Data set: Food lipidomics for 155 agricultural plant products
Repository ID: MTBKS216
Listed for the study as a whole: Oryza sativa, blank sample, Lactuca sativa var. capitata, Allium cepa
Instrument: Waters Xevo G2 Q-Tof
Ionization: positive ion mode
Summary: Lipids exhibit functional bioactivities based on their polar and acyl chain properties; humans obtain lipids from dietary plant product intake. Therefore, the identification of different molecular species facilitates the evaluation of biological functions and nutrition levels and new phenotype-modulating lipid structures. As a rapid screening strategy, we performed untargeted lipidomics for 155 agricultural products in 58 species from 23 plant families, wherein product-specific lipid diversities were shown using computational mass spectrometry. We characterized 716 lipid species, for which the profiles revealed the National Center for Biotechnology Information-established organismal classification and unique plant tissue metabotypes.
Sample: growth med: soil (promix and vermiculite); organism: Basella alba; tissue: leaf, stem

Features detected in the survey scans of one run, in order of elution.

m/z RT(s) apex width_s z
874.762 453 4.8e2 3 -
921.740 453 4.4e2 5 -
941.786 453 4.3e2 13 -
139.120 453 4.1e2 9 -
846.784 453 4.0e2 3 -
575.511 453 3.5e2 3 -
1109.869 453 3.2e2 8 -
1108.893 454 1.1e3 6 -
554.447 454 1.0e3 7 -
785.574 454 6.5e2 9 -
1159.923 454 5.1e2 7 -
899.705 454 4.9e2 5 -
883.745 454 4.5e2 4 -
167.032 454 3.7e2 4 -
880.741 454 1.5e3 5 -
1471.034 454 1.2e3 27 1
543.490 454 9.4e2 4 -
876.810 454 5.7e2 5 -
844.739 454 5.3e2 7 -
783.611 454 5.3e2 5 -
875.803 454 4.3e2 3 -
1110.888 454 3.5e2 7 -
881.729 455 1.1e3 4 -
766.695 455 1.1e3 15 -
521.527 455 8.8e2 11 -
832.712 455 8.4e2 3 1
873.577 455 7.2e2 5 -
457.374 455 5.7e2 3 -
821.753 455 4.8e2 3 1
279.160 455 3.6e2 10 -
874.635 455 3.5e2 4 -
690.502 455 1.4e3 42 -
760.580 455 1.2e3 22 -
834.764 455 4.2e2 5 -
786.608 456 9.1e2 3 -
543.498 456 7.5e2 3 -
745.609 456 5.4e2 5 -
537.304 456 4.8e2 9 -
195.124 456 3.8e2 4 -
915.747 456 1.0e3 3 -
784.574 456 1.0e3 14 -
820.738 456 9.1e2 3 -
716.518 456 9.1e2 24 -
552.426 456 7.6e2 2 -
834.749 456 6.7e2 8 -
170.155 456 3.8e2 9 -
139.123 456 3.4e2 3 -
149.931 457 1.4e3 9 -
170.133 457 1.2e3 5 -
391.337 457 1.1e3 9 -
968.809 457 1.1e3 7 1
190.958 457 1.0e3 14 -
832.736 457 8.4e2 2 -
755.708 457 8.2e2 9 -
538.366 457 5.9e2 3 -
457.382 457 5.0e2 6 -
413.322 457 4.7e2 8 -
783.559 457 4.2e2 3 -
891.784 457 4.1e2 7 -
718.543 457 3.5e2 7 -
595.458 458 1.4e3 10 1
269.233 458 7.8e2 8 -
912.748 458 5.8e2 13 -
335.271 458 5.6e2 5 -
1446.000 458 5.3e2 4 -
1473.034 458 4.0e2 9 -
147.933 458 1.2e3 24 -
203.180 458 1.2e3 7 -
177.164 458 1.1e3 8 -
786.593 458 9.9e2 13 -
445.379 458 9.9e2 7 1
551.421 458 9.0e2 11 -
782.572 458 7.9e2 21 -
761.580 458 6.3e2 5 -
643.427 458 5.6e2 5 -
902.779 458 3.7e2 6 -
690.508 459 1.4e3 13 -
1179.780 459 1.4e3 8 1
782.557 459 9.8e2 7 -
597.430 459 8.8e2 9 1
596.489 459 8.8e2 8 1
409.383 459 6.2e2 7 -
710.474 459 5.3e2 8 1
673.486 459 5.3e2 10 -
338.342 459 5.2e2 19 -
1470.062 459 4.8e2 5 -
890.551 459 4.4e2 10 -
759.560 459 3.8e2 4 -
780.551 459 3.6e2 12 -
748.599 459 3.5e2 9 -
712.487 461 1.3e3 31 -
170.129 461 1.1e3 9 -
726.694 461 1.0e3 9 -
754.690 461 8.2e2 15 -
1008.846 461 7.6e2 7 -
792.701 461 7.3e2 11 -
689.487 461 7.2e2 11 -
766.662 461 7.1e2 8 -
392.289 461 6.2e2 5 -
167.034 461 4.7e2 11 -
598.419 461 4.2e2 8 -
787.612 461 4.2e2 6 -
137.130 461 3.9e2 6 -
691.531 461 3.5e2 9 -
1054.297 462 1.1e3 6 -
654.612 462 9.9e2 9 -
1057.297 462 8.4e2 6 -
1134.914 462 7.1e2 10 1
944.836 462 6.7e2 10 -
940.794 462 5.8e2 8 -
874.666 462 4.2e2 10 -
947.766 462 4.1e2 7 -
952.784 462 3.2e2 8 -
764.636 463 1.2e3 8 -
1544.208 463 6.5e2 6 -
948.798 463 3.5e2 7 -
890.027 463 3.4e2 10 -
1040.873 465 1.5e3 6 -
1011.838 465 1.1e3 6 -
950.772 465 3.7e2 11 -
831.725 465 3.4e2 6 -
780.710 466 1.0e3 10 -
444.370 466 9.7e2 7 -
147.928 466 6.4e2 16 -
1012.862 466 3.7e2 7 -
899.741 467 6.9e2 26 -
995.325 468 1.1e3 6 -
1160.917 468 9.6e2 8 1
994.334 468 5.9e2 4 -
819.716 468 5.5e2 11 -
171.146 468 4.6e2 12 -
920.772 469 1.2e3 7 -
927.750 469 1.0e3 13 -
1052.856 469 7.8e2 14 -
183.147 469 7.5e2 20 -
151.123 469 5.9e2 22 -
883.770 469 4.7e2 10 -
718.541 469 3.2e2 16 -
712.502 470 6.8e2 18 -
149.023 470 6.3e2 19 -
873.564 470 4.7e2 16 -
884.755 470 4.5e2 10 -
710.467 470 4.0e2 6 -
142.123 470 3.5e2 22 -
714.506 471 1.2e3 26 1
716.527 471 8.0e2 22 -
1066.889 471 7.2e2 7 -
805.760 471 5.9e2 4 -
713.491 471 3.8e2 14 -
1068.905 471 3.1e2 11 -
772.610 473 1.6e3 7 -
151.076 473 1.3e3 8 -
513.410 473 4.9e2 15 -
156.138 473 4.6e2 8 -
895.520 473 4.4e2 7 -
890.042 473 3.2e2 14 -
872.646 475 8.2e2 13 -
914.758 475 6.6e2 15 -
947.778 475 3.5e2 12 -
1000.866 477 8.3e2 7 -
927.789 477 7.9e2 15 -
961.793 477 4.3e2 23 -
958.795 477 4.2e2 13 -
926.755 478 1.6e3 12 -
885.767 478 1.5e3 8 -
987.843 478 1.5e3 8 -
1001.854 478 1.4e3 10 -
908.758 478 5.6e2 6 -
1138.953 478 4.7e2 8 -
392.286 478 3.8e2 16 -
710.476 478 3.7e2 11 -
410.389 478 3.6e2 12 -
1037.886 480 1.0e3 8 1
795.722 480 9.4e2 10 -
1038.873 480 6.9e2 20 -
689.475 480 6.1e2 9 -
833.726 480 5.3e2 8 -
1078.921 480 3.1e2 8 -
949.783 481 7.1e2 11 -
984.817 481 4.9e2 9 1
183.151 481 4.5e2 6 -
171.128 481 4.2e2 13 -
953.775 481 3.7e2 8 -
1027.878 482 1.0e3 6 -
954.801 482 9.2e2 9 -
953.817 482 9.2e2 8 -
952.794 482 7.3e2 6 -
918.695 482 5.8e2 8 -
952.825 482 5.3e2 10 -
998.873 482 4.4e2 10 -
872.586 484 1.7e3 7 -
894.543 484 9.3e2 7 -
1010.820 484 3.4e2 6 -
1013.872 484 1.5e3 4 1
927.770 484 6.0e2 4 -
1023.888 484 3.3e2 6 -
1257.023 485 9.8e2 5 -
188.958 485 8.8e2 75 -
1129.321 485 7.2e2 7 -
886.779 485 4.5e2 5 -
1037.866 486 7.3e2 8 -
1132.311 486 5.3e2 5 -
862.777 486 5.1e2 17 -
695.455 486 3.8e2 17 -
199.171 486 3.8e2 14 -
822.767 486 3.5e2 5 -
755.718 486 6.1e2 3 -
409.373 486 5.3e2 4 -
930.767 486 4.9e2 4 -
575.499 486 4.9e2 18 -
659.614 486 4.8e2 3 -
1259.028 486 3.6e2 6 -
1026.850 486 3.2e2 2 -
782.720 487 1.6e3 14 1
923.806 487 1.3e3 3 -
956.845 487 7.8e2 3 -
714.491 487 7.7e2 4 -
964.806 487 6.0e2 5 -
937.777 487 1.4e3 3 -
183.144 487 5.5e2 3 -
692.519 487 4.0e2 4 -
822.729 487 3.8e2 4 -
792.557 487 3.8e2 7 -
170.156 487 3.4e2 3 -
975.793 488 6.9e2 6 -
902.746 488 5.7e2 4 -
691.501 488 4.8e2 7 -
930.806 488 4.6e2 4 -
392.297 488 3.8e2 12 -
937.795 488 1.3e3 2 -
766.640 488 9.2e2 7 -
907.523 488 7.5e2 1 1
822.710 488 5.4e2 4 -
1072.351 488 5.2e2 3 -
870.765 488 4.1e2 5 -
940.844 488 3.6e2 4 -
713.495 488 3.5e2 4 -
852.801 488 1.1e3 1 -
964.824 488 1.1e3 5 1
872.552 488 8.8e2 5 -
772.524 488 4.7e2 2 -
925.827 488 4.4e2 4 -
535.426 488 4.3e2 7 -
427.381 488 3.8e2 3 -
766.687 488 3.7e2 3 -
912.786 488 3.5e2 3 -
671.459 488 3.4e2 29 -
1012.878 489 1.0e3 2 -
688.498 489 8.8e2 3 -
950.805 489 7.9e2 2 -
783.729 489 6.9e2 2 -
849.776 489 6.0e2 2 -
936.807 489 3.6e2 3 -
756.547 489 3.5e2 7 -
808.748 489 1.3e3 4 -
885.771 489 1.3e3 6 -
1068.342 489 1.0e3 3 1
760.567 489 7.0e2 3 -
171.148 489 6.7e2 7 -
756.636 489 6.0e2 5 -
911.794 489 4.5e2 7 -
338.344 489 4.4e2 4 -
188.964 489 4.1e2 3 -
171.138 489 4.0e2 2 -
850.788 490 9.5e2 4 -
149.024 490 7.7e2 10 -
887.544 490 6.6e2 2 -
822.745 490 6.2e2 2 -
716.529 490 5.7e2 7 -
794.698 490 4.3e2 7 -
967.827 490 3.1e2 2 -
773.523 490 8.7e2 3 -
976.803 490 8.5e2 3 -
1188.966 490 5.7e2 5 -
1071.343 490 4.4e2 2 -
824.748 490 4.0e2 2 -
698.644 490 3.3e2 3 -
690.501 490 1.5e3 2 -
170.132 490 1.2e3 7 -
963.806 490 1.1e3 3 -
773.510 490 8.8e2 2 -
898.747 490 7.8e2 3 -
279.157 490 5.8e2 3 -
139.121 490 5.5e2 10 -
954.795 490 4.6e2 2 -
916.779 490 4.0e2 3 -
688.487 490 1.3e3 18 -
1022.889 490 7.8e2 6 1
937.813 490 6.0e2 1 -
691.495 490 5.7e2 3 -
410.381 490 5.3e2 5 -
129.103 490 5.0e2 16 -
976.849 490 4.7e2 8 -
1077.888 490 4.3e2 3 -
836.780 490 3.8e2 5 -
890.544 490 3.4e2 3 -
784.569 490 3.3e2 3 -
872.601 491 1.1e3 7 -
170.129 491 1.0e3 7 -
714.503 491 9.7e2 5 -
712.491 491 7.9e2 3 -
1069.325 491 7.1e2 2 -
901.724 491 6.1e2 3 -
685.653 491 4.6e2 7 -
118.087 491 4.1e2 12 -
1189.966 491 3.8e2 5 1
785.581 491 3.8e2 5 -
665.620 491 3.4e2 5 -
137.108 491 3.3e2 33 -
724.689 491 7.2e2 3 1
207.160 491 4.6e2 2 -
851.707 492 1.1e3 6 -
889.800 492 1.1e3 7 -
849.751 492 1.1e3 7 -
128.108 492 1.0e3 10 -
797.525 492 4.6e2 7 -
919.833 492 3.2e2 5 -
966.821 493 1.1e3 7 -
917.799 493 9.5e2 6 1
1139.951 493 8.8e2 4 -
889.833 493 6.0e2 5 -
338.336 493 4.7e2 7 -
953.808 493 3.9e2 5 -
894.522 493 3.8e2 11 -
1024.899 493 3.2e2 5 -
962.845 494 7.3e2 8 -
926.753 494 6.5e2 6 -
786.594 494 5.6e2 6 -
149.017 494 4.6e2 6 -
894.697 495 1.0e3 6 1
960.822 495 8.5e2 11 1
930.783 495 5.9e2 9 -
761.599 495 5.0e2 7 -
1090.945 495 3.2e2 5 -
1002.866 496 1.4e3 10 1
391.281 496 1.3e3 8 1
872.556 496 1.0e3 5 1
990.835 496 9.2e2 8 -
902.784 496 8.8e2 11 -
960.842 496 7.3e2 13 -
1164.964 496 7.2e2 10 -
575.503 496 3.6e2 12 -
873.622 497 8.3e2 10 -
910.783 497 6.4e2 8 -
911.784 497 5.9e2 8 -
756.564 497 5.5e2 5 -
715.506 497 5.4e2 8 -
183.150 497 5.2e2 20 -
944.852 497 4.7e2 6 -
790.776 497 3.1e2 6 -
798.741 497 3.1e2 13 -
954.816 498 1.3e3 7 -
834.762 498 8.7e2 12 -
1164.946 498 8.2e2 7 -
689.487 498 5.8e2 19 -
900.646 498 5.6e2 8 -
977.828 498 4.1e2 10 -
958.844 500 1.6e3 12 1
969.828 500 1.3e3 9 -
834.754 500 1.3e3 10 -
690.501 500 1.0e3 11 -
149.027 500 8.1e2 8 -
987.846 500 4.5e2 9 -
1028.887 501 1.3e3 7 -
970.806 501 9.5e2 8 -
973.829 501 8.8e2 7 -
992.841 501 5.8e2 7 -
114.092 501 5.7e2 8 -
710.466 501 4.9e2 15 -
786.576 501 4.1e2 9 -
784.592 501 4.0e2 7 -
982.837 501 3.3e2 5 -
919.703 502 1.4e3 6 -
611.553 502 9.4e2 5 1
758.558 502 5.7e2 5 -
1030.917 502 5.0e2 6 -
835.771 502 4.4e2 8 -
928.778 503 1.5e3 7 -
972.820 503 8.1e2 8 -
151.124 503 6.0e2 8 -
142.124 503 3.2e2 13 -
860.756 503 1.1e3 7 1
838.780 503 6.8e2 8 -
125.108 503 6.4e2 11 -
391.283 504 1.3e3 4 -
860.772 504 1.1e3 9 -
929.763 504 1.0e3 15 -
760.585 504 6.4e2 17 -
1013.845 504 3.9e2 8 -
837.762 504 3.6e2 7 -
864.791 505 8.4e2 4 1
732.696 505 5.8e2 4 -
893.518 505 5.5e2 8 -
690.504 505 1.3e3 8 -
190.957 505 8.9e2 7 -
149.930 505 8.8e2 9 -
953.847 505 5.0e2 3 -
996.865 505 4.8e2 6 1
538.442 505 4.4e2 8 -
1040.881 505 3.9e2 5 1
